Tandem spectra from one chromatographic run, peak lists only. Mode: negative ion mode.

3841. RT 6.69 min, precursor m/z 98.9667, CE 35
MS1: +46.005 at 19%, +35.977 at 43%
[50.429, 22.0] [52.356, 25.4] [54.472, 22.7] [59.013, 37.0] [60.993, 100.0]
[95.086, 20.3]

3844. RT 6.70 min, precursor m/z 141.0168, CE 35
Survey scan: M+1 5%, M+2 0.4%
[59.014, 100.0]

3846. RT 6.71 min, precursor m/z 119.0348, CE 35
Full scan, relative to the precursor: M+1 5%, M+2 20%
[59.014, 100.0]

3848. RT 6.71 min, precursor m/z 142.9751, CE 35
[59.014, 100.0] [60.017, 2.4] [61.017, 2.6] [78.959, 2.9] [80.916, 2.1]

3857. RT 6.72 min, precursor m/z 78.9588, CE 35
[51.081, 9.4] [51.091, 8.8] [60.576, 9.4] [63.283, 10.6] [67.179, 8.8]
[69.962, 9.1] [72.531, 8.7] [78.959, 100.0]

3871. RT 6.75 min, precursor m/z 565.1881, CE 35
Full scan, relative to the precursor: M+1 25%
[59.013, 73.8] [61.988, 44.0] [70.920, 34.2] [71.013, 81.6] [73.029, 73.5]
[89.024, 64.3] [97.029, 46.1] [101.024, 99.9] [161.045, 100.0] [162.048, 40.6]
[298.265, 37.3] [377.861, 36.7] [383.120, 36.9] [385.124, 87.7]

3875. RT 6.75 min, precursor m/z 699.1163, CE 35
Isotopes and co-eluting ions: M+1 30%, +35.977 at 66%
[59.013, 59.7] [71.014, 47.8] [78.959, 60.9] [96.969, 73.7] [101.024, 79.4]
[120.914, 46.4] [161.045, 76.0] [221.066, 54.0] [243.908, 55.6] [276.942, 51.2]
[383.120, 100.0] [395.361, 52.2] [519.049, 58.4] [638.087, 52.8]

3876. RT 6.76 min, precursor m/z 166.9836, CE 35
[104.075, 32.2] [116.005, 31.7] [129.905, 30.7] [138.952, 100.0] [148.973, 49.3]
[149.980, 46.8] [150.011, 35.1] [150.029, 31.3] [166.983, 43.6]

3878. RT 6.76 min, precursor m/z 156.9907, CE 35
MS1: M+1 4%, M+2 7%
[59.014, 100.0]

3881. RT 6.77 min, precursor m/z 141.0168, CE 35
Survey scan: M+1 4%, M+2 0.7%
[59.014, 100.0]

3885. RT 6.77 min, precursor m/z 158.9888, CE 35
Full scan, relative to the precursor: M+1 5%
[59.014, 100.0] [60.017, 3.9] [61.018, 4.2]

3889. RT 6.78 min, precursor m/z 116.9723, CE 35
[56.053, 29.2] [59.013, 100.0] [65.089, 34.9] [73.029, 68.6] [99.925, 71.3]

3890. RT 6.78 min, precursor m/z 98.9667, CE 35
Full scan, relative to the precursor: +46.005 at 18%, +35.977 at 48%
[55.644, 17.6] [59.013, 18.6] [60.533, 15.9] [60.993, 100.0] [63.557, 17.9]
[68.379, 17.9] [75.052, 18.1] [75.245, 16.3]

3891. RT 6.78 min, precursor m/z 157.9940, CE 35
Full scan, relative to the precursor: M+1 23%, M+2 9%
[59.014, 100.0] [60.017, 30.6]

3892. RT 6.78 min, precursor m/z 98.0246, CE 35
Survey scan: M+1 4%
[54.805, 7.0] [57.108, 7.0] [60.207, 6.5] [60.210, 7.3] [78.959, 100.0]
[89.410, 7.3] [93.881, 6.4] [98.024, 15.4]

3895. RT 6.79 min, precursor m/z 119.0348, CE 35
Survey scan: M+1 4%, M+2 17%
[59.014, 100.0]

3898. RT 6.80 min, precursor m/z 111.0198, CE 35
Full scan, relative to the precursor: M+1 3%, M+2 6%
[50.711, 21.8] [57.810, 19.3] [68.195, 19.2] [72.936, 17.9] [75.127, 20.1]
[82.877, 22.5] [111.020, 100.0]

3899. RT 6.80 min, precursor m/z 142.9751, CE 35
[59.014, 100.0] [60.017, 3.4] [61.018, 2.8] [80.916, 3.6]

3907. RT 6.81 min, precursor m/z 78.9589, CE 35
[52.221, 11.0] [52.664, 10.5] [55.607, 9.7] [63.256, 11.8] [68.256, 11.1]
[78.959, 100.0]

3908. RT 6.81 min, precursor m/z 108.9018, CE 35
[57.989, 100.0] [73.622, 70.3] [76.472, 79.9] [79.172, 78.7] [90.418, 76.7]
[92.426, 76.3]

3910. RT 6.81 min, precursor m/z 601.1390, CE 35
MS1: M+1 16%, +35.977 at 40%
[52.952, 59.5] [58.066, 70.6] [69.002, 58.0] [77.968, 61.4] [78.958, 96.4]
[135.108, 63.6] [149.998, 100.0] [150.004, 74.1] [551.366, 73.9]

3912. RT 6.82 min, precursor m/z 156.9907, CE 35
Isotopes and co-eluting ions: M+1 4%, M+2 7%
[59.014, 100.0]

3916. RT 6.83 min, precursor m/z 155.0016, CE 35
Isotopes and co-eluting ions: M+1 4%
[59.014, 100.0] [76.970, 2.2] [78.959, 5.2]

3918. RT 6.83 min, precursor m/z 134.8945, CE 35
[59.013, 21.8] [63.890, 12.6] [73.935, 14.5] [92.025, 16.3] [96.969, 18.2]
[99.925, 38.5] [112.851, 13.9] [116.007, 13.7] [134.894, 100.0]

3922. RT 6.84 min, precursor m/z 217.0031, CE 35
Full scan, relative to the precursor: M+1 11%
[51.238, 8.3] [51.557, 7.9] [52.854, 8.6] [59.014, 100.0] [60.567, 8.6]
[66.361, 8.3] [69.148, 9.0] [78.959, 19.7] [80.821, 9.6] [153.706, 8.3]
[174.992, 31.7]

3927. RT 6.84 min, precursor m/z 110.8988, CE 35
[62.316, 89.1] [65.437, 81.7] [67.030, 84.3] [68.297, 100.0] [76.227, 81.5]
[85.408, 70.2] [92.463, 94.7] [98.452, 80.9] [99.615, 89.2] [100.699, 82.4]
[102.590, 96.2] [103.855, 84.8]

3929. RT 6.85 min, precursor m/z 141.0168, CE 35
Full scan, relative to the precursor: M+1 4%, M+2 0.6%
[59.014, 100.0]

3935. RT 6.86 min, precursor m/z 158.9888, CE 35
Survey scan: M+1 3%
[59.013, 100.0] [60.017, 2.4] [61.018, 5.6]

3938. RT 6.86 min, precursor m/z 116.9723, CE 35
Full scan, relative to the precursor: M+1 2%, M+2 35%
[59.013, 95.2] [59.927, 50.8] [73.029, 80.3] [99.925, 100.0] [115.039, 51.0]

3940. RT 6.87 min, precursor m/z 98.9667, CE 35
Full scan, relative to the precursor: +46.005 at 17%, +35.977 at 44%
[55.486, 20.8] [59.013, 50.0] [60.993, 100.0] [70.792, 20.9] [91.618, 22.2]

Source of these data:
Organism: Vibrio cholerae
Instrument: Thermo Fusion Orbitrap
Method: hilic neg
Material: bacterial cells
Strain: N16961 background
Run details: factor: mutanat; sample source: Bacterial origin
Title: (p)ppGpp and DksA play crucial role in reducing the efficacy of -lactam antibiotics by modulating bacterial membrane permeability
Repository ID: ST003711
